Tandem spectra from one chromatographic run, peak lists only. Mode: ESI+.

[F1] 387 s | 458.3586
# MINOR (5-20%)
93.070, 119.087, 133.087, 139.111, 165.089, 177.111, 191.142, 201.101, 203.139, 209.117, 291.231, 369.161, 387.174, 394.164
# MAJOR (20-50%)
316.181, 442.323
# DOMINANT (>50%)
315.179, 441.322

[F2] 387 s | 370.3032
# MINOR (5-20%)
103.123, 105.070, 109.102, 121.065, 123.117, 133.081, 139.074, 154.934, 215.165, 228.128, 261.216, 288.206, 317.254, 325.327, 368.426
# MAJOR (20-50%)
165.092, 324.323
# DOMINANT (>50%)
227.127

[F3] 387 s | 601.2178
# DOMINANT (>50%)
118.089, 124.079, 168.111, 188.098, 221.135, 229.083, 232.127, 233.079, 234.088, 276.160, 294.681, 316.299, 342.203, 343.123, 375.194, 404.281, 596.377, 598.395

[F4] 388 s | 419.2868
# MINOR (5-20%)
273.096, 274.148, 324.258, 352.888, 360.307, 371.212, 400.290
# MAJOR (20-50%)
161.054, 161.097, 164.078, 184.071, 288.081, 311.105, 380.245, 399.165, 401.217
# DOMINANT (>50%)
105.033, 163.076

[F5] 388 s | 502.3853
# MINOR (5-20%)
118.085, 133.085, 165.090, 177.115, 178.121, 257.249, 265.165, 291.232, 335.256, 408.338, 425.365, 499.374, 500.259
# MAJOR (20-50%)
359.204, 424.362, 486.347
# DOMINANT (>50%)
407.335, 485.342

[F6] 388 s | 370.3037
# MINOR (5-20%)
121.072, 133.086, 147.078, 147.111, 179.173, 183.147, 205.099, 243.208, 247.200, 259.247, 273.138, 292.093, 314.269, 351.150
# MAJOR (20-50%)
165.092, 325.325
# DOMINANT (>50%)
227.127, 324.322

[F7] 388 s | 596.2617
# MINOR (5-20%)
106.037, 150.066, 164.079, 166.091, 191.109, 213.204, 335.189, 342.108, 343.102, 381.416, 442.258, 587.384
# MAJOR (20-50%)
193.085, 221.118
# DOMINANT (>50%)
105.033, 149.059, 163.075, 341.099

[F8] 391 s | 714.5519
# MAJOR (20-50%)
100.085, 188.103, 221.134, 338.107, 365.268, 417.767, 442.279
# DOMINANT (>50%)
157.122, 173.152, 210.117, 215.166, 231.125, 231.192, 233.174, 273.205, 358.372, 365.140, 697.502

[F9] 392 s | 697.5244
# MINOR (5-20%)
97.067, 101.102, 117.092, 123.943, 144.112, 155.122, 157.012, 175.134, 216.168, 233.176, 291.215, 331.245, 349.258, 602.343
# MAJOR (20-50%)
215.162, 273.210, 358.365
# DOMINANT (>50%)
157.122

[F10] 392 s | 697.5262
# TRACE (<5%)
81.998, 133.084, 190.127, 234.121, 234.172, 295.682, 331.241, 358.365
# MINOR (5-20%)
115.074, 117.090, 158.126, 159.135, 175.133, 216.168, 233.173, 273.207
# MAJOR (20-50%)
215.164
# DOMINANT (>50%)
157.121

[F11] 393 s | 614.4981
# MINOR (5-20%)
131.002
# MAJOR (20-50%)
115.111, 159.134, 173.154, 175.132, 191.170, 289.234, 291.212, 338.115, 341.813, 349.264, 367.254, 533.336, 599.448, 612.464
# DOMINANT (>50%)
231.196, 597.450, 598.467

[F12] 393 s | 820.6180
# MAJOR (20-50%)
117.091, 133.084, 173.153, 219.120, 252.142, 271.272, 354.215, 355.789, 358.374, 359.330, 394.183, 397.157, 493.341, 568.633, 654.606, 655.590, 804.579
# DOMINANT (>50%)
803.570

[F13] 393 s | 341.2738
# MINOR (5-20%)
95.085, 106.091, 116.074, 127.149, 160.109, 238.126, 253.090, 307.260, 319.121, 326.298, 327.157, 327.298, 337.227, 338.118, 339.104, 339.156
# DOMINANT (>50%)
105.033, 163.074

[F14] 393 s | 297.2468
# MINOR (5-20%)
101.056, 105.036, 115.052, 131.098, 133.109, 135.117, 137.137, 140.996, 144.851, 167.104, 179.005, 201.087, 213.869
# MAJOR (20-50%)
153.133, 161.094, 245.227, 253.252
# DOMINANT (>50%)
257.248

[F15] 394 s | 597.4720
# MINOR (5-20%)
117.090, 134.976, 144.072, 174.155, 175.131, 177.108, 232.197, 249.129, 254.144, 259.830, 347.276, 359.319, 495.397
# MAJOR (20-50%)
115.111, 173.154, 231.194, 518.376
# DOMINANT (>50%)
517.369

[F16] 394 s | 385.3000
# MINOR (5-20%)
99.081, 133.090, 133.106, 141.074, 167.979, 174.084, 179.876, 185.159, 244.230, 263.106, 269.008, 366.386, 370.130
# MAJOR (20-50%)
169.063, 251.050, 325.331
# DOMINANT (>50%)
327.079, 369.122

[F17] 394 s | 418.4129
# MINOR (5-20%)
95.975, 121.105, 133.101, 161.094, 177.119, 195.118, 205.144, 219.240, 227.129, 239.148, 253.216, 275.173, 309.277, 415.430
# MAJOR (20-50%)
200.234, 203.144, 220.175
# DOMINANT (>50%)
219.173

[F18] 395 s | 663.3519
# MINOR (5-20%)
215.923, 219.125, 259.112, 291.679, 309.126, 323.868, 339.011, 363.260, 563.402, 572.418
# MAJOR (20-50%)
177.114, 239.086, 283.117, 327.078, 544.388, 659.511, 660.518
# DOMINANT (>50%)
543.385

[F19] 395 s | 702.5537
# MAJOR (20-50%)
117.090, 161.122, 173.151, 177.113, 177.137, 184.072, 215.163, 233.170, 273.208, 285.922, 338.111, 534.257, 687.513
# DOMINANT (>50%)
133.086, 157.123, 158.126, 605.416, 685.511

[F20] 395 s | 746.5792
# MAJOR (20-50%)
190.181
# DOMINANT (>50%)
115.112, 132.099, 133.086, 173.152, 174.139, 175.138, 185.132, 214.154, 244.174, 269.721, 295.692, 301.705, 425.335, 486.332, 729.533, 731.532, 742.413

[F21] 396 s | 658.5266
# MAJOR (20-50%)
133.084, 233.068, 283.265, 292.678, 324.215, 331.176, 475.472, 562.397, 563.398, 583.446, 642.485, 656.491
# DOMINANT (>50%)
146.093, 177.107, 265.159, 459.276, 561.394, 641.481

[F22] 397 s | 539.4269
# MINOR (5-20%)
111.118, 113.131, 125.133, 239.151, 271.272, 309.193
# MAJOR (20-50%)
169.194, 199.123, 213.220, 265.165, 301.273, 353.213, 495.382
# DOMINANT (>50%)
133.085, 177.112, 221.140, 257.247, 371.228

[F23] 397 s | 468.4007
# TRACE (<5%)
183.210, 195.120, 258.256, 362.219, 363.310, 407.318, 465.379
# MINOR (5-20%)
133.085, 177.112, 213.218, 221.139, 257.248, 301.273, 453.375, 466.387
# MAJOR (20-50%)
283.173, 452.365
# DOMINANT (>50%)
451.362

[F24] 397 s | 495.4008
# MINOR (5-20%)
134.089, 175.090, 178.114, 243.150, 265.159, 302.283, 328.200
# MAJOR (20-50%)
169.194, 177.111, 213.220, 221.139, 257.244, 283.172, 301.271, 327.200, 451.365, 486.333
# DOMINANT (>50%)
133.085

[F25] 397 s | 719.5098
# MAJOR (20-50%)
99.081, 157.124, 184.072, 185.127, 215.166, 217.174, 265.164, 283.261, 311.231, 381.440, 644.509, 657.065, 717.547
# DOMINANT (>50%)
233.170, 677.449, 678.449, 715.539, 716.534

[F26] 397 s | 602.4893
# TRACE (<5%)
175.160, 231.195, 234.200, 313.283, 318.201, 342.755, 371.230, 599.457
# MINOR (5-20%)
115.112, 133.088, 174.158, 257.246, 301.272, 415.254, 584.440
# MAJOR (20-50%)
173.153, 583.442
# DOMINANT (>50%)
600.470

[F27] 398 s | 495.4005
# MINOR (5-20%)
131.070, 134.088, 221.137, 222.139, 257.248, 258.249, 265.166, 285.285, 311.294, 328.205, 384.734, 451.359
# MAJOR (20-50%)
169.195, 213.222, 301.273
# DOMINANT (>50%)
133.085, 177.112, 327.200

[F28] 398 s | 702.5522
# MAJOR (20-50%)
117.092, 133.085, 155.142, 177.107, 220.812, 221.139, 231.160, 232.157, 265.167, 271.267, 283.267, 292.841, 294.200, 341.267, 503.286, 605.428
# DOMINANT (>50%)
175.131, 685.514

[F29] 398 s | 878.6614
# DOMINANT (>50%)
133.086, 155.070, 173.151, 265.168, 283.259, 340.073, 342.269, 399.306, 408.928, 429.321, 463.256, 634.718, 711.824, 754.297, 775.487, 820.480, 861.599, 861.647

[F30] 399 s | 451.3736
# MINOR (5-20%)
134.090, 199.128, 210.107, 239.149, 258.251, 348.722, 351.193
# MAJOR (20-50%)
169.194, 195.119, 213.217, 221.136, 284.173, 301.272, 407.331
# DOMINANT (>50%)
133.086, 177.114, 257.246, 283.172

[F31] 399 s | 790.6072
# MAJOR (20-50%)
165.134, 183.217, 189.145, 221.141, 222.150, 268.258, 271.259, 309.193, 311.255, 315.289, 339.703, 446.281, 628.579, 690.514
# DOMINANT (>50%)
131.106, 693.478, 773.568, 774.568

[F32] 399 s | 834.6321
# MAJOR (20-50%)
80.078, 117.090, 173.151, 214.154, 221.136, 307.943, 337.209, 349.283, 499.351, 570.356, 738.530, 759.551, 818.588, 819.591
# DOMINANT (>50%)
177.110, 283.266, 737.509, 817.589

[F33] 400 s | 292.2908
# TRACE (<5%)
170.197
# MINOR (5-20%)
108.077, 121.013, 123.044, 125.135, 127.148, 198.067, 198.115, 201.109, 213.224, 253.210, 275.206, 277.251
# MAJOR (20-50%)
169.195, 276.263
# DOMINANT (>50%)
107.071, 275.257

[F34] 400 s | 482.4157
# MINOR (5-20%)
117.091, 139.111, 141.161, 145.822, 168.108, 175.132, 177.110, 183.211, 201.112, 221.136, 233.175, 271.261, 284.178, 315.287
# MAJOR (20-50%)
133.087, 283.174, 466.379
# DOMINANT (>50%)
465.375

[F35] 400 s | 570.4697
# MINOR (5-20%)
163.976, 184.218, 205.022, 221.134, 243.150, 265.168, 291.211, 301.278, 315.292, 372.232, 522.240, 555.430
# MAJOR (20-50%)
133.085, 298.246, 371.228, 554.438
# DOMINANT (>50%)
297.239, 553.430

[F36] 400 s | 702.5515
# MINOR (5-20%)
117.089, 123.007, 284.264, 522.131
# MAJOR (20-50%)
133.085, 177.111, 203.990, 221.137, 233.181, 265.168, 283.261, 315.290, 361.198, 369.127, 440.266, 599.974
# DOMINANT (>50%)
685.511, 686.514

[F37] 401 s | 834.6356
# MAJOR (20-50%)
113.064, 143.010, 147.114, 185.130, 231.186, 254.141, 291.197, 299.242, 306.873, 309.186, 382.858, 515.334, 620.166
# DOMINANT (>50%)
133.086, 177.113, 737.501, 817.586, 818.601

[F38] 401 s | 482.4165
# MINOR (5-20%)
117.091, 127.080, 135.996, 143.110, 177.113, 233.175, 265.166, 271.266, 284.176, 295.194, 315.287, 432.318, 446.403, 465.476
# MAJOR (20-50%)
133.086, 466.380
# DOMINANT (>50%)
283.173, 465.378

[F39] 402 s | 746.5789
# MAJOR (20-50%)
117.089, 118.100, 174.150, 214.153, 221.135, 227.239, 231.194, 232.200, 233.170, 234.179, 269.718, 283.261, 509.407, 547.322, 743.418
# DOMINANT (>50%)
173.153, 729.535, 730.539

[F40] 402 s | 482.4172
# MINOR (5-20%)
133.087, 137.069, 166.129, 177.110, 219.130, 221.138, 229.147, 233.182, 239.152, 271.262, 284.177, 285.172, 329.170, 384.242, 466.380, 467.384
# MAJOR (20-50%)
283.175
# DOMINANT (>50%)
465.377

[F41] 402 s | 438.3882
# MINOR (5-20%)
113.134, 127.149, 142.015, 143.071, 151.094, 178.118, 183.213, 272.265, 419.341, 421.411, 423.366, 424.364
# MAJOR (20-50%)
133.086, 177.110, 240.151, 422.357
# DOMINANT (>50%)
239.148, 421.353

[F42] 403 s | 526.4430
# MINOR (5-20%)
115.116, 177.112, 178.979, 183.214, 237.921, 283.179, 315.297, 328.208, 339.306, 383.146, 491.378, 506.722, 510.408, 511.416, 524.427
# MAJOR (20-50%)
133.087
# DOMINANT (>50%)
327.201, 509.402

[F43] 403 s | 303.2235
# TRACE (<5%)
97.100, 188.141
# MINOR (5-20%)
89.022, 99.083, 107.076, 109.102, 111.121, 134.962, 146.089, 159.139, 173.080, 193.195, 199.073, 201.146, 236.897, 284.166, 301.143
# DOMINANT (>50%)
145.085

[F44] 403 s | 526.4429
# TRACE (<5%)
284.176, 340.170, 441.232, 459.174, 511.415
# MINOR (5-20%)
133.087, 144.079, 177.111, 183.130, 221.139, 239.146, 265.164, 315.284, 328.200, 411.244
# MAJOR (20-50%)
327.198, 510.405
# DOMINANT (>50%)
509.403

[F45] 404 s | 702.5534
# MINOR (5-20%)
133.086, 173.156, 175.128, 184.075, 199.126, 201.120, 221.139, 271.264, 279.822, 297.274, 327.202, 338.696, 561.596
# MAJOR (20-50%)
117.090, 177.110, 353.214, 686.511
# DOMINANT (>50%)
685.512

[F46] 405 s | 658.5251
# MINOR (5-20%)
125.090, 129.055, 259.135, 265.164, 271.268, 283.167, 350.186, 351.258, 397.244, 564.436, 638.610, 656.452
# MAJOR (20-50%)
177.112, 221.137, 459.277, 642.486
# DOMINANT (>50%)
133.084, 641.484

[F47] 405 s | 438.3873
# TRACE (<5%)
113.132, 155.102, 179.021, 232.072, 271.262, 309.711, 360.209, 392.275, 401.225
# MINOR (5-20%)
177.112, 221.131, 240.155, 241.156, 423.361
# MAJOR (20-50%)
133.085, 422.358
# DOMINANT (>50%)
239.148, 421.352

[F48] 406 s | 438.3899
# TRACE (<5%)
117.099, 125.101, 134.092, 185.129, 199.121, 265.159, 272.265, 423.358
# MINOR (5-20%)
133.086, 151.098, 177.112, 195.123, 221.139, 240.153, 377.317
# MAJOR (20-50%)
422.352
# DOMINANT (>50%)
239.147, 421.350

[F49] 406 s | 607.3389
# MAJOR (20-50%)
109.096, 121.061, 153.103, 198.095, 277.211, 323.743, 353.292
# DOMINANT (>50%)
117.095, 143.107, 163.071, 177.129, 221.140, 222.143, 311.249, 329.217, 333.876, 410.228, 605.305

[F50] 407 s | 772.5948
# MINOR (5-20%)
134.030, 159.137, 251.173, 331.249, 366.137, 371.254, 425.223, 458.208, 735.490, 756.549
# MAJOR (20-50%)
157.121, 215.163, 273.206, 354.373, 373.387, 610.573, 755.549
# DOMINANT (>50%)
372.381

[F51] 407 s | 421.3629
# MINOR (5-20%)
269.136, 287.149, 329.158, 365.193
# MAJOR (20-50%)
111.007, 129.018, 133.085, 139.003, 157.012, 177.110, 217.035, 270.141, 273.094, 361.221
# DOMINANT (>50%)
185.078, 213.076, 239.147, 259.153

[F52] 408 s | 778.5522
# MINOR (5-20%)
199.120, 201.101, 217.167, 243.141, 250.091, 283.165, 336.158, 354.227, 372.380, 745.547
# MAJOR (20-50%)
283.263, 457.953, 736.553, 737.495, 775.575
# DOMINANT (>50%)
735.488, 736.490, 774.582

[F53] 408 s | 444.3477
# DOMINANT (>50%)
108.083, 133.099, 167.966, 179.035, 187.099, 187.145, 193.129, 235.135, 260.208, 287.143, 316.285, 318.218, 335.874, 382.018, 385.179, 393.311, 442.340, 442.390

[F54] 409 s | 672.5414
# MINOR (5-20%)
174.157, 200.788, 230.159, 233.169, 290.238, 332.204, 347.268, 370.729, 656.502
# MAJOR (20-50%)
115.110, 175.135, 177.112, 190.120, 289.236, 311.291, 655.496
# DOMINANT (>50%)
173.154, 231.195

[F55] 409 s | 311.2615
# DOMINANT (>50%)
116.966, 144.108, 233.146, 287.194, 309.133, 309.312

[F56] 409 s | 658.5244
# MINOR (5-20%)
117.093, 174.159, 177.113, 193.111, 271.264, 327.195, 353.213, 359.029, 369.257, 372.386, 459.279
# MAJOR (20-50%)
115.116, 133.086, 231.196, 460.284, 642.484
# DOMINANT (>50%)
173.152, 641.483

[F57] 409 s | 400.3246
# MAJOR (20-50%)
296.294
# DOMINANT (>50%)
123.119, 147.123, 252.110, 268.854, 347.168, 371.303, 379.252, 381.304, 382.395, 397.756, 398.261, 398.748

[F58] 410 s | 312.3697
# MAJOR (20-50%)
91.053, 109.100, 111.976, 149.022, 160.054, 222.072, 291.896, 295.262, 301.191, 310.139, 310.698
# DOMINANT (>50%)
149.057

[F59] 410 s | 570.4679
# MINOR (5-20%)
124.078, 177.113, 195.121, 221.143, 265.165, 271.263, 283.174, 286.022, 315.286, 316.288, 355.226, 372.222, 394.187, 501.237
# MAJOR (20-50%)
133.083, 371.226, 554.433
# DOMINANT (>50%)
553.430

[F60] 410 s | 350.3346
# TRACE (<5%)
152.100
# MINOR (5-20%)
113.096, 128.149, 133.090, 141.161, 153.101, 168.934, 242.051, 265.076, 271.213, 309.189, 317.247, 320.713, 331.270, 333.296, 334.300, 348.235
# DOMINANT (>50%)
151.096

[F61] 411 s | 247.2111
# MAJOR (20-50%)
107.085, 111.120, 123.077, 123.116, 125.097, 133.100, 135.116, 145.100, 147.116, 151.110, 189.168, 194.128, 205.193, 221.146, 230.199
# DOMINANT (>50%)
177.165, 203.180, 229.195

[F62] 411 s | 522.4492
# MINOR (5-20%)
92.054, 133.086, 147.113, 151.073, 166.088, 173.136, 178.115, 193.160, 221.139, 233.175, 286.285, 289.230, 315.298, 399.302, 505.417
# MAJOR (20-50%)
327.202, 509.403
# DOMINANT (>50%)
145.122

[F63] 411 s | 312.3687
# MAJOR (20-50%)
270.200
# DOMINANT (>50%)
105.029, 149.057, 157.102, 183.168, 199.149, 214.038, 249.258

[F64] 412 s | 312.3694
# MAJOR (20-50%)
164.981, 165.167, 194.111, 241.189, 248.001, 310.194
# DOMINANT (>50%)
149.059, 256.157

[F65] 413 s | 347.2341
# MAJOR (20-50%)
109.069, 109.098, 165.042, 174.081, 189.040, 203.113, 231.087, 231.140, 268.121, 272.150, 288.115, 296.343, 307.145, 307.250, 331.263, 345.289
# DOMINANT (>50%)
151.096, 333.299

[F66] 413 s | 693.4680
# MINOR (5-20%)
168.107, 175.101, 185.785, 195.132, 199.124, 209.107, 220.113, 221.137, 230.153, 275.140, 296.781, 320.190, 411.061, 435.076, 510.984
# MAJOR (20-50%)
133.086, 177.113
# DOMINANT (>50%)
693.458

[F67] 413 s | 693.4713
# MAJOR (20-50%)
99.029, 139.151, 212.128, 230.156, 232.121, 273.826, 481.259, 691.094
# DOMINANT (>50%)
102.068, 131.068, 133.085, 146.096, 155.098, 168.105, 177.111, 178.116, 221.132, 243.153

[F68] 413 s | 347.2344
# MINOR (5-20%)
105.033, 213.082, 234.081, 237.102, 309.994, 331.302, 339.238, 345.201
# MAJOR (20-50%)
174.088, 191.062, 203.112, 204.123, 231.087, 249.098, 263.118
# DOMINANT (>50%)
119.084, 151.095, 333.300

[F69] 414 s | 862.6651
# MAJOR (20-50%)
113.058, 124.083, 134.099, 155.100, 199.129, 254.147, 264.837, 283.250, 311.300, 323.854, 373.387, 484.291
# DOMINANT (>50%)
131.107, 133.086, 189.147, 221.135, 247.197, 626.360

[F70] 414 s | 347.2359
# MINOR (5-20%)
143.991, 152.096, 177.071, 181.102, 191.054, 203.115, 231.101, 232.136, 249.100, 271.121, 289.139, 307.143, 307.263, 331.186, 336.271, 340.260
# MAJOR (20-50%)
151.095
# DOMINANT (>50%)
333.299

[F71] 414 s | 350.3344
# MINOR (5-20%)
113.133, 119.086, 123.113, 127.993, 133.084, 141.165, 152.101, 159.057, 175.151, 183.208, 235.169, 308.945, 331.266, 332.260, 334.301, 347.727
# MAJOR (20-50%)
333.298
# DOMINANT (>50%)
151.097

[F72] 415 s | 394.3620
# MINOR (5-20%)
89.061, 107.070, 146.988, 147.116, 151.094, 183.210, 197.005, 197.129, 310.148, 333.293, 353.164, 378.327, 379.129
# MAJOR (20-50%)
133.084, 177.113, 196.128
# DOMINANT (>50%)
195.122, 377.325

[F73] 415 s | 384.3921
# TRACE (<5%)
116.060, 133.102, 137.132
# MINOR (5-20%)
93.073, 97.063, 120.087, 121.102, 147.068, 156.997, 279.005, 320.243, 336.364, 363.256, 367.250, 381.389, 382.284
# MAJOR (20-50%)
367.377
# DOMINANT (>50%)
366.373

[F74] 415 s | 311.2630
# DOMINANT (>50%)
137.132, 247.998, 269.284, 271.269

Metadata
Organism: Homo sapiens
Mass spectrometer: maXis
Material: skin swab
Data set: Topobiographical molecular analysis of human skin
